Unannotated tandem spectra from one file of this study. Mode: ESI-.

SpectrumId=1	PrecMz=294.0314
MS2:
* 57.972 <100%>
* 57.980 <20%>
* 61.986 <20%>
* 64.947 <20%>
* 89.023 <40%>
* 109.035 <20%>
* 135.025 <20%>
* 136.028 <40%>
* 204.014 <20%>
* 221.138 <20%>
* 222.153 <61%>
* 236.102 <20%>
* 237.119 <20%>
* 258.053 <20%>

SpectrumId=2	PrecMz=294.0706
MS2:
* 41.995 <7%>
* 61.986 <4%>
* 89.022 <100%>
* 110.037 <52%>
* 130.084 <4%>
* 155.028 <4%>
* 188.039 <4%>
* 237.114 <4%>

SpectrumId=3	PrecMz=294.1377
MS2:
* 61.983 <8%>
* 79.954 <16%>
* 80.964 <25%>
* 81.950 <16%>
* 96.957 <100%>
* 113.018 <8%>
* 126.898 <8%>
* 155.023 <8%>
* 196.053 <8%>
* 209.016 <8%>
* 220.150 <16%>
* 221.148 <16%>
* 222.155 <33%>
* 237.101 <8%>
* 250.050 <16%>
* 275.879 <55%>
* 276.877 <8%>
* 294.138 <85%>

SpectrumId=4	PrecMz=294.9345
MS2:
* 59.011 <100%>
* 78.957 <15%>
* 138.981 <29%>

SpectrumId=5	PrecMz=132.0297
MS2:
* 41.996 <16%>
* 71.010 <100%>
* 72.005 <8%>
* 88.037 <86%>
* 115.002 <8%>

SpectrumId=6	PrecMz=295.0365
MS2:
* 41.997 <7%>
* 59.010 <100%>
* 94.026 <3%>
* 113.034 <16%>
* 157.026 <4%>

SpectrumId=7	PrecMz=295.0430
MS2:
* 59.011 <100%>
* 114.981 <3%>
* 189.029 <3%>
* 230.988 <3%>

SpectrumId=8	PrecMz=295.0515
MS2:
* 59.010 <100%>
* 125.031 <3%>
* 199.171 <3%>

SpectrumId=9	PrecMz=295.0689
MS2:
* 59.011 <100%>
* 60.971 <13%>
* 61.987 <2%>
* 78.916 <7%>
* 108.021 <2%>
* 112.017 <2%>
* 136.013 <4%>
* 140.015 <2%>
* 179.025 <10%>
* 199.163 <2%>
* 215.096 <2%>

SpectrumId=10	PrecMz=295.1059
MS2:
* 59.011 <100%>
* 128.069 <9%>

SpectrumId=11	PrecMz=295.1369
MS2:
* 59.011 <100%>
* 96.957 <2%>
* 157.119 <5%>
* 199.165 <11%>
* 210.035 <2%>
* 223.042 <3%>
* 276.883 <4%>
* 295.139 <63%>

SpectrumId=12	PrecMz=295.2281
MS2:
* 59.011 <100%>
* 115.037 <3%>
* 157.117 <3%>
* 176.011 <3%>
* 199.167 <7%>
* 235.177 <10%>
* 248.972 <3%>
* 295.225 <6%>

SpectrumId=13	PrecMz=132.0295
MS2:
* 41.997 <12%>
* 44.995 <6%>
* 59.010 <6%>
* 71.011 <52%>
* 72.005 <6%>
* 88.035 <100%>
* 115.003 <6%>

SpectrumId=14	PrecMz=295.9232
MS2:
* 59.010 <100%>
* 78.954 <61%>
* 96.956 <100%>
* 96.966 <40%>
* 156.923 <61%>
* 160.912 <80%>
* 174.937 <20%>

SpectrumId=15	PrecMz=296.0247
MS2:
* 41.996 <16%>
* 59.010 <100%>
* 60.014 <11%>
* 61.983 <16%>
* 96.956 <5%>
* 108.018 <5%>
* 109.022 <5%>
* 126.970 <5%>
* 136.013 <11%>
* 137.015 <5%>
* 157.126 <5%>
* 167.049 <5%>
* 168.040 <16%>
* 179.019 <26%>
* 180.017 <11%>
* 183.998 <16%>
* 184.005 <11%>
* 248.075 <11%>

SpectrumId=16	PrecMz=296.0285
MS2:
* 57.975 <15%>
* 59.010 <100%>
* 59.967 <5%>
* 60.012 <10%>
* 96.973 <5%>
* 120.024 <5%>
* 135.030 <10%>
* 136.028 <10%>

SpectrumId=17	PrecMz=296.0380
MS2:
* 59.010 <100%>
* 60.013 <14%>
* 122.036 <10%>
* 147.027 <10%>
* 160.907 <19%>
* 162.037 <14%>
* 164.054 <5%>
* 175.058 <5%>
* 190.024 <5%>
* 191.043 <24%>
* 192.053 <10%>
* 212.017 <10%>
* 264.001 <5%>

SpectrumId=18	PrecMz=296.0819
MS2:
* 59.010 <41%>
* 60.015 <7%>
* 61.986 <3%>
* 107.033 <3%>
* 134.045 <100%>
* 147.042 <2%>
* 200.175 <3%>

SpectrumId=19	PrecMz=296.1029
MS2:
* 41.997 <14%>
* 59.012 <100%>
* 60.014 <24%>
* 61.983 <10%>
* 88.037 <14%>
* 110.037 <14%>
* 130.047 <14%>
* 138.030 <5%>
* 142.042 <5%>
* 152.026 <10%>
* 153.044 <14%>
* 154.095 <19%>
* 160.907 <10%>
* 165.012 <5%>
* 209.105 <5%>

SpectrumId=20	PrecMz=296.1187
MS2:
* 59.011 <100%>
* 75.005 <94%>
* 130.050 <17%>
* 147.030 <17%>
* 190.026 <17%>
* 192.045 <33%>
* 192.055 <50%>

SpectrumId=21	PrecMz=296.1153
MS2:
* 41.996 <25%>
* 45.990 <12%>
* 59.010 <100%>
* 60.971 <6%>
* 61.986 <31%>
* 108.016 <6%>
* 126.973 <12%>
* 127.012 <12%>
* 136.011 <6%>
* 140.040 <6%>
* 158.119 <6%>
* 159.029 <12%>
* 167.061 <6%>
* 168.037 <18%>
* 179.019 <44%>
* 180.017 <12%>
* 184.000 <12%>
* 248.074 <12%>

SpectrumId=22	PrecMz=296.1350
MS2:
* 46.992 <3%>
* 59.011 <100%>
* 60.014 <19%>
* 61.986 <9%>
* 71.011 <6%>
* 89.019 <7%>
* 116.067 <85%>
* 127.967 <3%>
* 147.027 <3%>
* 160.910 <16%>
* 190.026 <3%>

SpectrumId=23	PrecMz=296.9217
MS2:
* 59.013 <18%>
* 78.956 <7%>
* 96.956 <100%>
* 120.970 <2%>
* 149.010 <7%>
* 156.926 <7%>
* 174.936 <11%>
* 180.966 <2%>
* 183.006 <4%>
* 198.950 <7%>
* 200.933 <2%>
* 237.177 <2%>
* 264.980 <4%>
* 281.013 <2%>

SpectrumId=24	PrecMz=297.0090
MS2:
* 59.010 <100%>
* 90.985 <14%>
* 103.000 <41%>
* 106.979 <28%>
* 120.979 <28%>
* 127.012 <14%>
* 136.993 <14%>
* 148.998 <14%>
* 149.008 <14%>
* 157.019 <14%>
* 172.985 <14%>
* 183.008 <28%>
* 264.971 <14%>
* 281.008 <14%>
* 281.018 <14%>

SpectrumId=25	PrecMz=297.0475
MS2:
* 59.010 <25%>
* 61.987 <7%>
* 74.989 <12%>
* 79.955 <5%>
* 84.941 <12%>
* 96.957 <7%>
* 128.929 <5%>
* 149.010 <100%>
* 183.004 <26%>
* 183.998 <10%>
* 185.004 <12%>
* 223.021 <26%>
* 224.030 <12%>
* 226.032 <7%>
* 249.079 <33%>
* 264.979 <71%>
* 281.015 <61%>
* 297.047 <16%>

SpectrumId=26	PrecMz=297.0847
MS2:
* 89.022 <100%>
* 92.021 <3%>
* 135.028 <25%>
* 161.044 <2%>

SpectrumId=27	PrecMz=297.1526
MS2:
* 183.009 <16%>
* 184.019 <5%>
* 197.025 <1%>
* 198.036 <1%>
* 297.153 <100%>

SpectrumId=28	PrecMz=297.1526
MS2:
* 183.009 <16%>
* 184.017 <4%>
* 197.024 <1%>
* 198.036 <1%>
* 297.155 <100%>

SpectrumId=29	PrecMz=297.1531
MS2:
* 183.011 <16%>
* 184.018 <4%>
* 197.026 <1%>
* 198.032 <1%>
* 297.153 <100%>

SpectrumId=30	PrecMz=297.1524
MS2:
* 183.011 <16%>
* 184.017 <5%>
* 197.025 <1%>
* 198.032 <1%>
* 233.188 <1%>
* 297.153 <100%>
